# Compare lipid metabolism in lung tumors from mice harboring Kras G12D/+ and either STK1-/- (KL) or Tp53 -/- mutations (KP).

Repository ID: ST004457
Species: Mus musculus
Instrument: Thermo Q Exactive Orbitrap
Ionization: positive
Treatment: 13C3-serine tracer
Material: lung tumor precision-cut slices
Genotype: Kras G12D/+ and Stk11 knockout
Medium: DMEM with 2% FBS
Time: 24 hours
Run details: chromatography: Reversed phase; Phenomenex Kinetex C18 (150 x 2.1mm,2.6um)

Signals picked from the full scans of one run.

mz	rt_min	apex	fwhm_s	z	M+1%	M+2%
1474.122	11.99	8.5e6	9	1	103	-
784.584	12.00	4.7e8	6	-	-	-
746.569	12.00	2.0e8	6	1	46	11
786.591	12.00	6.2e7	6	-	-	-
1569.162	12.02	8.5e6	8	1	46	17
766.538	12.03	1.5e8	5	1	50	15
1476.134	12.03	8.1e6	6	1	71	35
785.588	12.04	2.2e8	6	-	-	-
716.558	12.04	1.6e8	5	1	44	-
742.538	12.04	8.5e7	4	1	47	12
796.584	12.04	9.5e6	4	1	44	13
674.511	12.04	5.8e7	3	1	39	8
787.594	12.04	1.2e7	6	1	18	-
772.584	12.04	1.1e7	4	1	48	-
1503.155	12.04	8.9e6	3	-	-	-
718.574	12.05	3.2e8	4	1	43	10
790.574	12.05	2.2e8	3	1	51	13
731.606	12.05	7.3e7	3	1	45	11
834.601	12.05	1.7e7	4	1	48	15
820.584	12.05	1.4e7	4	1	55	15
1518.146	12.07	4.6e7	4	1	87	39
1452.136	12.07	3.9e7	4	1	96	36
1524.136	12.07	3.1e7	4	1	101	-
1492.131	12.07	2.5e7	4	1	92	-
520.508	12.07	1.7e7	5	1	39	10
756.550	12.07	1.5e7	8	1	55	-
1466.116	12.07	1.2e7	5	1	102	-
538.519	12.07	1.1e7	6	1	46	9
734.569	12.11	3.8e9	8	1	44	11
1468.131	12.11	9.9e8	6	1	89	43
1482.089	12.14	6.1e7	5	1	91	-
1500.137	12.15	3.9e7	5	1	89	-
748.526	12.16	1.7e8	6	1	48	12
1526.151	12.16	3.9e7	5	1	96	-
792.590	12.17	1.4e8	5	1	51	12
766.574	12.17	1.1e8	6	1	46	-
692.522	12.17	1.4e7	5	1	52	17
772.584	12.17	1.1e7	5	1	45	14
1458.090	12.18	6.9e7	4	1	90	45
1476.137	12.18	1.1e7	4	1	102	-
1472.049	12.18	1.1e7	4	1	89	91
742.574	12.18	4.1e7	5	1	52	-
724.528	12.19	4.4e8	5	1	47	10
1502.151	12.19	4.6e7	5	1	96	-
1448.048	12.19	2.1e7	4	1	90	-
1478.152	12.20	1.2e7	6	1	84	38
1492.123	12.20	8.1e6	7	-	-	-
768.589	12.21	3.8e8	5	1	49	12
1494.148	12.21	1.5e8	7	1	90	42
700.527	12.21	5.2e7	7	1	38	11
669.334	12.21	1.0e7	5	1	27	-
1552.168	12.21	1.0e7	6	1	91	-
706.574	12.21	1.0e7	6	1	58	14
1528.167	12.22	5.1e7	5	1	87	45
1484.103	12.22	5.1e7	9	1	87	-
1504.164	12.22	2.7e7	7	1	87	-
774.542	12.22	2.0e7	8	1	47	15
1450.058	12.22	1.2e7	6	1	58	-
1508.106	12.22	1.0e7	7	1	102	-
744.590	12.24	1.3e8	6	1	45	13
1461.106	12.24	1.4e7	9	1	54	-
760.585	12.25	2.3e9	7	1	47	12
1520.163	12.25	2.1e8	5	1	93	44
1486.117	12.25	3.4e7	7	1	69	32
818.605	12.25	1.6e7	8	1	53	-
1506.175	12.25	1.1e7	6	1	36	-
726.543	12.26	1.7e8	7	1	45	12
1510.120	12.27	1.9e7	8	1	93	53
1478.115	12.27	1.3e7	5	1	92	49
1571.182	12.28	1.5e7	5	-	-	-
718.538	12.29	1.4e8	6	1	43	10
702.544	12.29	2.3e7	6	1	45	9
1508.164	12.29	8.3e6	5	1	95	41
521.456	12.29	8.0e6	6	1	47	-
750.543	12.30	1.6e8	6	1	45	11
748.585	12.31	9.5e7	10	1	42	11
540.535	12.31	3.1e7	5	-	-	-
542.542	12.31	2.9e7	4	1	34	7
541.538	12.31	2.3e7	5	-	-	-
733.622	12.31	1.7e7	6	-	-	-
783.637	12.31	1.5e7	6	1	44	15
1554.183	12.31	1.3e7	5	1	96	48
794.605	12.32	1.7e8	5	1	51	13
795.628	12.32	1.9e7	9	1	66	24
812.654	12.33	4.1e7	8	1	57	19
1594.178	12.33	1.9e7	5	1	97	-
732.590	12.33	8.2e6	6	1	43	-
834.600	12.34	5.2e8	5	1	54	15
752.559	12.34	9.4e7	4	1	47	14
770.606	12.34	5.0e7	9	1	45	11
803.631	12.34	3.1e7	5	1	53	16
1568.163	12.35	1.4e7	5	1	97	-
630.509	12.35	1.4e7	4	1	44	13
792.553	12.37	2.7e8	5	1	50	18
1570.177	12.38	1.9e7	10	-	-	-
1644.194	12.38	1.1e7	4	1	112	67
1544.162	12.38	1.6e7	5	1	102	93
1602.144	12.38	9.2e6	4	1	106	50
810.600	12.39	8.9e8	6	1	52	14
1620.194	12.39	3.0e7	4	1	101	50
1596.193	12.41	4.1e7	5	1	101	53
1578.145	12.41	1.9e7	5	1	94	50
721.581	12.41	9.1e6	2	-	-	-
1528.169	12.42	3.5e7	5	1	97	51
1572.192	12.42	2.7e7	6	1	100	47
1478.153	12.42	9.0e6	7	1	75	-
768.554	12.43	4.1e8	7	1	49	15
1554.144	12.43	2.0e7	5	1	106	54
1536.098	12.43	1.5e7	5	1	111	55
1452.136	12.43	1.3e7	7	1	91	-
786.600	12.44	9.1e8	7	1	48	13
1504.168	12.44	5.3e7	5	1	98	-
1486.121	12.44	1.6e7	5	1	91	-
718.575	12.45	8.8e8	7	1	45	-
1436.142	12.45	3.3e7	5	1	97	-
744.553	12.45	1.5e8	7	1	46	13
1512.096	12.45	9.1e6	5	1	86	47
809.653	12.46	5.2e7	10	1	47	-
1506.179	12.46	3.7e7	7	-	-	-
738.542	12.46	1.0e7	6	1	51	-
1438.156	12.47	4.2e7	6	1	72	-
582.509	12.47	2.1e7	6	1	36	8
1531.188	12.47	1.1e7	8	-	-	-
676.527	12.49	3.6e7	6	1	45	-
1507.186	12.49	2.4e7	6	1	49	19
547.472	12.50	1.6e7	6	1	40	11
720.590	12.51	1.2e9	6	1	43	10
1440.171	12.51	4.7e7	5	1	77	35
656.525	12.51	1.5e7	6	-	-	-
1454.150	12.51	1.5e7	7	1	83	-
742.572	12.51	9.3e6	7	1	54	-
1480.166	12.51	8.3e6	13	1	83	-
836.616	12.52	9.6e7	6	1	52	14
779.632	12.53	6.2e7	6	1	46	11
794.569	12.53	6.0e7	5	1	52	18
678.544	12.53	8.2e6	5	1	41	14
774.600	12.54	3.9e7	7	1	53	13
730.540	12.54	2.4e7	5	1	53	-
550.628	12.54	1.7e7	9	1	48	8
737.585	12.54	1.2e7	5	1	40	12
820.621	12.56	9.3e6	7	-	-	-
744.590	12.57	1.6e8	6	1	48	-
829.648	12.57	2.2e7	6	1	47	17
633.528	12.57	8.7e6	6	1	20	-
702.543	12.58	3.8e8	6	1	46	9
795.609	12.58	2.6e7	6	-	-	-
1404.080	12.58	1.2e7	4	1	93	47
1454.095	12.59	9.5e6	4	1	92	54
1466.187	12.59	8.9e6	6	1	66	35
754.564	12.60	2.1e7	4	1	19	-
608.525	12.61	3.0e7	6	1	44	11
573.488	12.61	1.4e7	6	1	41	10
746.606	12.62	4.8e8	6	1	46	11
706.540	12.62	5.1e7	5	1	48	11
704.559	12.63	1.0e8	6	1	45	10
818.605	12.63	2.9e7	6	1	52	-
770.569	12.64	4.1e7	6	1	50	17
812.616	12.65	1.9e8	6	1	49	14
663.454	12.65	1.6e8	5	1	46	11
680.480	12.65	1.5e7	5	1	50	10
796.621	12.65	9.7e7	6	1	52	14
759.637	12.65	5.9e7	5	1	51	13
776.558	12.66	1.9e8	5	1	49	-
755.579	12.66	2.9e7	5	1	28	7
682.540	12.67	7.4e7	6	1	48	11
632.525	12.67	1.8e7	13	-	-	-
1508.199	12.68	1.0e7	5	1	81	46
720.555	12.70	1.0e7	6	1	48	16
762.601	12.72	1.0e9	7	1	46	12
794.605	12.72	5.1e7	8	-	-	-
794.709	12.72	2.2e7	6	1	48	14
752.559	12.72	2.5e8	6	1	49	-
820.621	12.72	4.1e7	7	1	56	-
1524.195	12.72	3.1e7	5	1	93	51
1514.153	12.72	1.2e7	5	1	100	55
778.575	12.73	5.9e7	10	1	53	14
800.616	12.73	9.7e6	8	1	52	14
784.583	12.74	1.2e7	8	1	46	-
558.509	12.75	8.7e7	5	1	34	7
770.605	12.75	1.8e7	10	-	-	-
728.559	12.76	6.5e7	9	1	46	-
658.541	12.76	5.7e7	5	1	45	10
641.514	12.76	1.0e7	5	1	44	11
541.483	12.76	8.4e6	5	1	35	-
523.472	12.77	2.3e8	5	1	38	7
771.609	12.78	9.0e6	11	-	-	-
822.637	12.79	1.7e7	14	-	-	-
785.653	12.79	1.6e8	6	1	49	11
796.621	12.79	1.1e8	5	1	52	14
754.575	12.79	9.9e7	5	1	47	12
634.540	12.79	5.1e7	5	1	43	9
617.514	12.79	9.6e6	5	1	48	12
697.365	12.80	4.6e7	5	1	30	4
1550.211	12.80	1.1e7	6	1	99	50
730.576	12.81	1.6e7	12	1	47	10
772.621	12.82	6.0e7	10	1	50	-
788.616	12.83	8.9e8	7	1	49	13
746.570	12.83	1.8e8	6	1	48	13
1576.226	12.83	2.9e7	5	1	90	54
796.585	12.86	7.1e7	7	1	51	22
811.669	12.86	1.0e9	7	1	53	15
838.632	12.86	8.3e7	12	1	52	15
1599.278	12.86	1.6e7	5	1	105	54
567.498	12.90	1.4e7	6	1	40	9
833.650	12.91	1.5e7	9	1	54	16
761.653	12.91	1.2e7	7	1	57	37
549.488	12.92	2.4e8	6	1	38	8
584.525	12.92	1.7e8	6	1	40	7
570.573	12.92	1.2e7	5	1	32	6
569.570	12.92	9.1e6	5	-	-	-
823.640	12.92	8.8e6	16	-	-	-
589.480	12.93	1.1e7	6	1	39	8
568.566	12.93	1.0e7	5	-	-	-
831.695	12.93	1.7e7	7	1	50	-
862.632	12.93	8.8e6	7	1	63	-
658.541	12.97	4.8e8	5	1	47	11
641.514	12.97	6.1e7	5	1	45	11
616.530	12.98	6.7e7	5	1	42	9
663.495	12.98	3.2e7	5	1	47	11
623.503	12.98	2.7e7	5	1	42	10
773.653	12.98	1.1e7	6	1	52	13
787.669	13.00	2.6e7	6	1	51	31
772.585	13.00	1.1e7	9	1	52	14
814.632	13.00	1.0e8	10	1	55	13
793.702	13.06	1.0e7	18	-	-	-
634.540	13.06	4.1e8	5	1	44	10
617.514	13.06	1.0e8	5	1	44	11
599.503	13.06	5.9e7	6	1	42	9
639.495	13.06	4.0e7	6	1	44	8
837.684	13.06	1.5e7	8	1	55	16
798.637	13.06	1.4e7	9	1	47	13
822.601	13.06	1.2e7	7	1	46	-
746.606	13.10	5.1e7	7	1	44	-
644.597	13.10	2.4e7	6	1	44	12
864.648	13.10	1.9e7	8	1	56	17
626.587	13.10	1.6e7	6	1	41	11
537.488	13.10	1.4e7	5	1	38	7
667.529	13.10	1.3e7	5	1	43	12
689.511	13.10	1.2e7	5	1	42	11
610.541	13.11	5.8e8	5	1	41	9
684.556	13.11	1.3e8	6	1	48	12
615.495	13.11	5.5e7	5	1	41	6
799.669	13.11	4.5e7	13	1	52	14
822.637	13.11	1.0e7	10	1	62	-
575.503	13.12	3.4e8	6	1	41	8
593.514	13.12	2.4e7	5	1	40	8
840.648	13.13	2.3e7	11	1	58	14
802.632	13.15	8.6e6	9	1	54	17
748.621	13.16	5.8e7	7	1	45	11
816.694	13.16	2.4e7	7	1	32	11
565.567	13.17	1.5e7	6	1	38	8
660.556	13.19	1.5e8	6	1	47	10
730.575	13.19	1.1e8	6	1	47	10
780.590	13.19	5.3e7	10	1	50	-
643.530	13.20	2.9e7	6	1	47	9
824.653	13.20	5.2e7	7	1	50	14
772.622	13.20	2.2e7	7	1	48	-
625.519	13.20	1.5e7	5	1	43	10
665.511	13.20	1.4e7	5	1	44	8
710.572	13.20	8.7e6	12	1	46	12
618.546	13.21	1.0e7	5	1	36	9
568.535	13.23	1.3e7	5	1	36	8
784.666	13.23	1.3e7	5	1	52	18
603.572	13.23	1.1e7	5	1	39	8
636.556	13.25	1.6e8	5	1	44	10
601.519	13.25	6.6e7	5	1	39	8
732.590	13.25	3.8e7	5	1	48	11
616.530	13.25	1.5e7	5	1	42	-
641.512	13.25	1.3e7	5	1	46	-
619.530	13.25	1.3e7	6	1	41	10
890.663	13.25	9.8e6	6	1	62	18
774.637	13.26	4.9e7	6	1	46	-
804.590	13.26	1.8e7	6	1	52	-
782.606	13.27	1.1e7	10	1	55	15
787.669	13.28	5.4e8	5	1	51	14
810.682	13.28	2.0e7	5	1	42	17
686.572	13.28	1.4e7	9	1	48	12
809.651	13.28	1.4e7	5	1	47	-
1600.346	13.33	1.4e7	5	1	108	53
813.685	13.34	1.7e9	12	1	52	15
1626.361	13.34	4.8e7	5	1	105	60
822.739	13.35	2.4e7	8	1	51	17
835.666	13.41	3.4e7	17	1	53	-
790.632	13.41	1.9e7	8	1	49	14
866.663	13.41	2.1e7	8	1	48	15
627.641	13.41	1.7e7	5	1	42	10
609.631	13.41	1.5e7	5	1	34	8
586.540	13.46	4.3e8	6	1	39	8
591.496	13.46	4.3e7	6	1	37	8
569.514	13.46	3.6e7	6	1	38	8
551.503	13.47	9.0e8	6	1	39	8
824.652	13.47	1.4e7	8	1	50	-
1160.003	13.47	1.3e7	5	1	79	34
607.470	13.47	1.0e7	6	1	30	7
509.493	13.50	1.9e7	5	1	34	7
527.504	13.50	1.5e7	5	1	34	9
544.530	13.50	8.2e6	5	1	39	-
816.647	13.51	5.1e7	10	1	50	14
725.397	13.51	4.7e7	5	1	35	6
853.796	13.51	3.4e7	16	1	58	18
851.789	13.51	1.1e7	15	1	40	-
621.601	13.52	1.2e7	6	1	25	-
602.587	13.54	2.3e7	6	1	42	10
839.700	13.54	5.6e7	7	1	56	16
620.598	13.54	2.9e7	6	-	-	-
850.786	13.54	2.0e7	17	-	-	-
850.668	13.55	8.8e6	7	1	54	14
642.546	13.58	2.2e8	6	1	46	-
625.519	13.58	5.5e7	6	1	44	-
647.501	13.58	1.8e7	5	1	42	-
612.556	13.60	2.6e8	6	1	43	-
789.685	13.60	6.6e7	6	1	68	41
617.512	13.61	2.5e7	6	1	34	8
668.595	13.61	2.1e7	5	1	45	12
577.519	13.62	2.8e8	6	1	41	9
646.613	13.62	1.6e8	6	1	48	13
628.602	13.62	1.1e8	6	1	48	12
662.572	13.62	2.8e7	6	1	45	-
614.563	13.62	2.1e7	6	1	17	-
595.530	13.62	1.7e7	6	1	40	10
890.663	13.62	8.6e6	7	1	58	-
535.508	13.65	1.4e7	6	1	41	-
570.546	13.66	1.3e7	6	1	39	7
553.519	13.66	1.3e7	6	1	38	9
815.699	13.67	2.9e8	8	1	66	41
801.685	13.67	9.7e7	7	1	53	13
837.682	13.67	1.2e7	8	-	-	-
686.572	13.68	7.7e7	6	1	47	10
618.546	13.70	1.4e8	6	1	43	8
700.551	13.70	1.2e7	6	1	50	14
623.501	13.70	8.9e6	7	-	-	-
644.561	13.71	8.9e8	6	1	44	11
627.535	13.71	2.5e8	6	1	46	10
601.519	13.71	7.0e7	6	1	42	-
609.524	13.71	3.0e7	6	1	38	-
916.679	13.71	8.7e6	8	-	-	-
649.516	13.74	1.0e8	6	1	43	8
866.663	13.74	1.8e7	7	1	53	-
827.700	13.74	1.7e7	16	-	-	-
655.603	13.74	1.6e7	6	1	45	10
665.490	13.74	1.5e7	7	-	-	-
743.686	13.74	1.3e7	13	1	55	-
927.812	13.75	1.0e7	23	-	-	-
850.632	13.75	1.0e7	6	1	53	17
666.639	13.75	9.1e6	6	1	48	15
924.802	13.75	9.2e6	24	-	-	-
842.663	13.79	3.2e7	9	1	50	14
594.546	13.79	1.9e7	5	1	38	6
892.679	13.80	2.0e7	7	1	56	20
662.572	13.82	1.4e8	6	1	44	10
645.546	13.82	2.5e7	5	1	47	12
667.527	13.82	1.7e7	5	1	43	9
620.561	13.85	1.6e8	6	1	42	10
603.535	13.85	1.4e8	8	1	41	9
625.517	13.85	3.2e7	6	1	42	-
868.679	13.85	2.5e7	9	1	56	16
670.577	13.85	1.6e7	6	1	46	11
585.524	13.85	1.2e7	6	1	39	9
638.572	13.87	1.1e8	10	1	44	10
643.527	13.88	1.3e7	8	1	44	7
828.704	13.88	8.1e6	16	-	-	-
882.830	13.90	2.6e7	17	1	38	11
579.535	13.90	2.4e7	5	1	39	8
652.550	13.90	2.3e7	7	1	48	12
596.561	13.91	4.8e7	6	1	42	10
561.524	13.91	2.0e7	5	1	41	7
648.629	13.93	5.6e7	6	-	-	-
650.635	13.93	5.2e7	6	1	36	8
881.827	13.93	4.8e7	17	-	-	-
649.632	13.93	4.5e7	6	-	-	-
878.817	13.93	2.9e7	17	1	63	25
688.587	13.95	2.2e7	6	1	47	12
593.598	13.95	1.4e7	5	1	41	8
834.679	13.95	9.9e6	5	1	52	17
812.698	13.97	5.1e7	5	1	49	16
794.687	13.97	1.5e7	5	1	58	17
646.577	13.98	2.3e8	5	1	44	10
629.550	13.98	9.4e7	5	1	46	11
651.532	13.98	3.6e7	5	1	46	9
611.540	13.98	1.1e7	5	1	41	9
803.701	13.99	8.7e6	6	1	58	32
631.603	14.00	1.4e7	6	1	42	9
815.700	14.05	1.4e9	8	1	53	15
837.681	14.05	4.7e7	10	1	52	14
1630.393	14.06	3.0e7	6	1	106	62
622.613	14.14	7.1e7	6	1	44	14
604.603	14.14	6.0e7	6	1	45	14
664.587	14.16	1.1e7	6	1	44	9
555.535	14.18	3.1e7	6	1	40	7
655.672	14.18	2.5e7	6	1	43	12
637.662	14.18	1.8e7	6	1	45	10
648.629	14.22	2.7e8	6	1	48	14
630.618	14.22	2.1e8	6	1	47	14
670.611	14.22	2.6e7	6	1	42	14
570.546	14.22	1.4e7	6	1	37	7
818.663	14.22	1.0e7	9	1	53	-
553.519	14.22	8.8e6	6	1	42	-
814.713	14.28	8.1e6	6	-	-	-
579.535	14.30	1.0e8	6	1	42	7
614.572	14.30	6.4e7	6	1	39	10
